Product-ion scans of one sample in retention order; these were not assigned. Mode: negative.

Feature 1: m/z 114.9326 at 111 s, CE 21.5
S [50-100%] | 99.924	114.933
W [0-10%] | 68.994	97.930

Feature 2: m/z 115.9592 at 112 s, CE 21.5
S [50-100%] | 99.924
M [10-50%] | 69.381
W [0-10%] | 115.959

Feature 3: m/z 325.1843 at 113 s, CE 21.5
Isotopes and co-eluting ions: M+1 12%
S [50-100%] | 325.184
M [10-50%] | 69.964

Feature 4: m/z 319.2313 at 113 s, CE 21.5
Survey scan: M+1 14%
S [50-100%] | 319.231
M [10-50%] | 70.014
W [0-10%] | 70.018	86.966	105.884	227.152

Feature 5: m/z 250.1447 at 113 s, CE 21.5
S [50-100%] | 250.145
M [10-50%] | 69.753	69.757
W [0-10%] | 51.510	54.048	81.291	82.422	93.331	97.266	158.767

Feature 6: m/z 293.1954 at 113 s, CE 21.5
S [50-100%] | 221.154	236.105
M [10-50%] | 96.959

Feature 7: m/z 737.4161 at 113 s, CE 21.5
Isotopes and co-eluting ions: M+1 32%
S [50-100%] | 69.073	737.415
W [0-10%] | 67.977	81.937

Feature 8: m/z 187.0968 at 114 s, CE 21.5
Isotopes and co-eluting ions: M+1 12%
S [50-100%] | 187.097
M [10-50%] | 97.930	98.938	99.924	113.925	125.096	142.928
W [0-10%] | 100.932	109.129	114.933	115.920	116.927	143.898

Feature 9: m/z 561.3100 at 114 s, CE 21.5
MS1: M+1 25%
S [50-100%] | 561.310
M [10-50%] | 70.490
W [0-10%] | 62.369	63.852	69.187	70.485	105.079	148.542	312.650

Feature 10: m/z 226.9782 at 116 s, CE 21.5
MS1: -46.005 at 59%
S [50-100%] | 112.984
W [0-10%] | 74.947	222.765

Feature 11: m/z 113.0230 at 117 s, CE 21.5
S [50-100%] | 68.994

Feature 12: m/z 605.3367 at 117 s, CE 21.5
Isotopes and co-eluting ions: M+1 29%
S [50-100%] | 605.336
W [0-10%] | 206.112	227.942	330.863	372.774	431.721	529.075

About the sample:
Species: Solanum lycopersicum
Instrument: Thermo Q Exactive Plus Orbitrap
Run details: strain: Moneymaker; material: roots; extract: isopropanol/chloroform/methanol lipid extraction; treatment: control (no waterlogging); method: C30 reversed phase, negative mode
Title: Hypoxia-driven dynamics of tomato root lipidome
